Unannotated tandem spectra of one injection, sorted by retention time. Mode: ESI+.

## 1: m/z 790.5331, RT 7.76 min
171.1002	8
175.0971	5
184.0729	100
185.0760	8
189.1112	16
239.1647	7
243.1593	16
257.1753	41
258.1797	8
329.2321	7
343.2486	16
413.2542	25
414.2576	5
427.2691	14
499.3270	36
500.3302	9
513.3427	19
514.3452	6
669.4199	11
670.4250	5
755.4955	30
756.4968	13

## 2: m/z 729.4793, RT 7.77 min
125.0950	6
171.1022	9
184.0728	100
189.1131	16
217.1435	9
239.1631	8
257.1747	36
258.1773	8
267.1964	7
285.2065	24
286.2084	8
319.1952	10
337.2058	25
338.2116	8
427.2683	22
455.2997	28
478.3289	29
479.3326	7
513.3449	10
541.3740	8
711.4650	13
712.4680	8

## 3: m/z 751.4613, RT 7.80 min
177.1107	1
184.0732	5
184.9516	2
257.1755	1
313.2780	1
361.2740	1
367.1942	3
368.1861	1
478.3295	3
479.3360	1
495.2941	1
563.3552	1
751.4625	100

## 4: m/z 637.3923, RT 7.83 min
89.0586	1
103.0714	1
133.0840	3
147.1051	1
157.1210	1
177.1068	1
184.0733	4
191.1087	1
203.1293	2
205.1398	1
257.1303	1
350.1219	1
435.2743	10
436.2723	2
449.2856	6
467.2624	11
468.2690	3
481.2765	6
482.2799	2
559.4203	2
635.4020	3
637.3932	100

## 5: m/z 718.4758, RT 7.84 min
125.0963	11
139.0743	9
157.0849	13
171.1023	17
184.0734	61
189.1126	36
203.1281	36
221.1546	11
239.1655	18
243.1604	24
257.1752	100
258.1784	13
271.1908	87
272.1956	17
413.2538	43
414.2548	12
427.2704	54
428.2715	12
441.2867	14
499.3257	34
513.3443	27
683.4398	17

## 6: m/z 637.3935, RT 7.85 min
144.0760	3
177.1104	5
184.0766	7
191.1288	4
195.1242	3
199.0978	3
203.1319	3
207.1309	3
257.1750	6
272.1976	4
337.2110	3
435.2714	8
449.2866	3
467.2704	11
481.2757	18
556.2680	3
556.3952	4
559.4083	3
567.3626	3
634.4611	3
635.3713	5
637.3940	100

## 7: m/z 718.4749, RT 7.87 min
153.0883	8
157.0857	10
171.1015	10
184.0732	100
185.0783	9
189.1113	19
203.1292	31
229.1433	8
239.1651	16
243.1595	36
257.1753	46
258.1814	9
271.1906	69
272.1946	10
285.2059	8
413.2531	35
427.2708	22
441.2828	14
499.3254	23
500.3286	12
527.3534	8
683.4355	9

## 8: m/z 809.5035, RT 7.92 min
184.0730	71
185.0765	5
806.5699	3
807.5746	2
809.5035	100

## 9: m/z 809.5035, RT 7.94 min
184.0731	61
185.0764	4
806.5717	2
807.5765	2
809.5042	100

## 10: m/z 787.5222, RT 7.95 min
125.0959	3
171.1017	5
184.0731	100
185.0764	7
189.1119	11
221.1537	3
239.1645	5
257.1748	22
258.1786	3
343.2480	7
409.2583	2
427.2690	13
428.2722	3
513.3427	14
514.3459	4
683.4355	3
769.5132	5
770.5150	3

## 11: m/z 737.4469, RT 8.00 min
184.0738	3
271.1882	1
272.1954	1
467.2596	1
481.2758	1
737.4463	100

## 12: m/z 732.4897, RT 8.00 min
125.0950	16
153.0912	8
171.1011	15
184.0726	90
185.1164	9
189.1120	24
203.1272	35
221.1540	8
239.1640	25
257.1743	55
258.1771	8
271.1901	100
272.1933	15
409.2580	13
427.2694	61
428.2711	14
441.2839	37
442.2896	10
513.3430	38
514.3460	13
527.3568	14
697.4533	15

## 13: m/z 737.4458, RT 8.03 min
184.0732	2
271.1911	1
467.2628	1
481.2779	1
535.3248	1
737.4461	100

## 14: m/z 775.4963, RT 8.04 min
125.0947	5
184.0731	100
185.0765	9
185.1191	4
189.1125	9
203.1288	17
221.1551	4
239.1649	9
257.1744	24
271.1900	45
272.1951	6
315.2166	3
409.2589	5
427.2697	14
428.2775	5
441.2872	10
478.3275	4
513.3434	12
514.3450	4
527.3574	5
697.4517	5
773.3839	4

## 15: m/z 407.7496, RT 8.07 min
86.0953	9
124.9995	20
157.0154	8
163.0167	42
169.0140	6
170.9937	9
174.9894	14
176.9883	7
181.0280	12
183.0338	6
184.0731	100
185.0110	13
185.0798	6
189.0053	22
190.9975	8
201.0212	6
203.0212	12
225.0414	7
256.0215	9
264.2688	18
334.1644	8
335.1726	11

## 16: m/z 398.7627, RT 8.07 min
115.9665	7
124.9984	9
163.0140	19
181.0266	9
184.0744	52
216.9769	9
225.0462	7
258.0033	5
258.0467	7
262.2506	7
264.2640	8
265.2730	5
275.9834	6
313.2075	18
319.1935	28
320.1966	11
331.2139	20
337.2070	100
338.2000	18
339.2188	14
339.3210	12
357.1795	5

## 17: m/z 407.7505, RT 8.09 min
124.9996	13
130.9982	7
140.9839	9
153.0207	8
163.0154	32
169.0123	11
170.9955	6
174.9907	10
176.9858	6
183.0318	9
184.0734	100
185.0133	15
186.9964	7
189.0040	21
191.0034	5
225.0392	7
239.0579	6
262.2521	7
264.2685	25
273.9967	6
333.1478	6
334.1712	8

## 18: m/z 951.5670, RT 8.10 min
184.0717	1
189.1104	1
229.1412	1
257.1740	1
258.1777	1
428.2774	1
429.2844	1
467.2596	2
468.2586	1
485.3078	1
486.3080	1
487.3237	1
500.3315	1
502.3305	1
507.2981	2
508.2567	1
656.4090	1
657.4092	1
723.4288	1
724.4417	1
949.5405	1
951.5660	100

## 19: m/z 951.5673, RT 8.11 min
184.0717	1
189.1121	1
229.1391	1
257.1756	1
427.2705	1
428.2720	1
467.2624	1
485.3126	1
486.3108	1
507.2905	1
514.3463	1
656.4028	1
723.3497	1
723.4263	3
724.4374	1
742.4877	1
763.4611	2
951.5667	100

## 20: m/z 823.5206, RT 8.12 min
86.0952	1
133.0853	2
145.1199	1
147.1030	2
177.1104	1
184.0728	29
185.0769	2
191.1284	1
205.1452	1
257.1774	1
258.1747	1
305.9787	1
502.3314	1
823.5196	100

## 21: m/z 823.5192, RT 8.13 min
103.0748	1
133.0853	3
147.1006	1
177.1135	2
184.0734	50
185.0764	4
191.1263	1
305.9803	1
478.3181	1
502.3304	1
823.5197	100

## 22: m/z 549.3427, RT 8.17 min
143.9815	3
184.0752	14
225.0380	3
237.0215	3
290.2912	3
375.1615	4
478.3331	3
547.4968	5
549.3392	100

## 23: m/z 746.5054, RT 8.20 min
133.0862	3
153.0890	2
184.0727	100
185.0767	7
189.1115	6
191.1306	3
203.1283	7
217.1436	3
221.1477	3
239.1634	3
257.1756	8
271.1901	20
272.1938	3
285.2078	6
427.2706	4
441.2839	11
442.2890	4
455.2961	5
527.3582	7
541.3713	3
603.5332	2
711.4679	2

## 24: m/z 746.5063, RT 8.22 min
125.0935	3
133.0853	3
147.0992	3
171.1024	3
177.1140	3
184.0730	100
185.0761	8
189.1113	6
203.1284	8
217.1441	4
239.1661	4
257.1747	12
271.1913	13
285.2048	10
427.2699	4
441.2823	8
455.2990	7
456.3095	2
513.3475	4
527.3583	3
541.3747	4
603.5399	3

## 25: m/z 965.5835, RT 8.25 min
184.0756	1
257.1767	1
414.2524	1
427.2690	1
500.3243	1
514.3287	1
709.4130	1
927.5954	1
963.5747	1
965.5812	100

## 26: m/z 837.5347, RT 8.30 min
89.0588	1
133.0873	2
147.1007	1
177.1116	2
184.0730	58
185.0759	4
575.5035	1
837.5344	100

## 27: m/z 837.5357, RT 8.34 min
124.9994	3
133.0861	5
146.9808	4
184.0729	100
185.0754	7
191.1293	2
262.0534	4
650.5146	2
651.5217	2
652.6024	3
776.5904	3
834.6010	3
835.5994	3
837.5320	52

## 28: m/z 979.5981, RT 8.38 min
257.1750	1
427.2665	1
428.2698	1
513.3468	1
514.3503	1
979.5959	100

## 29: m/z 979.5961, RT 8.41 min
133.0832	1
147.1013	1
177.1115	1
184.0727	1
257.1762	1
258.1764	1
428.2798	1
467.2640	1
502.3379	1
514.3409	1
979.5986	100

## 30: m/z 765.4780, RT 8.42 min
133.0863	3
177.1131	2
184.0731	100
185.0768	7
186.0768	3
478.3289	5
765.4770	59

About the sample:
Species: Homo sapiens
Instrument: maXis
Material: plasma
Title: S aureus infection biomarkers
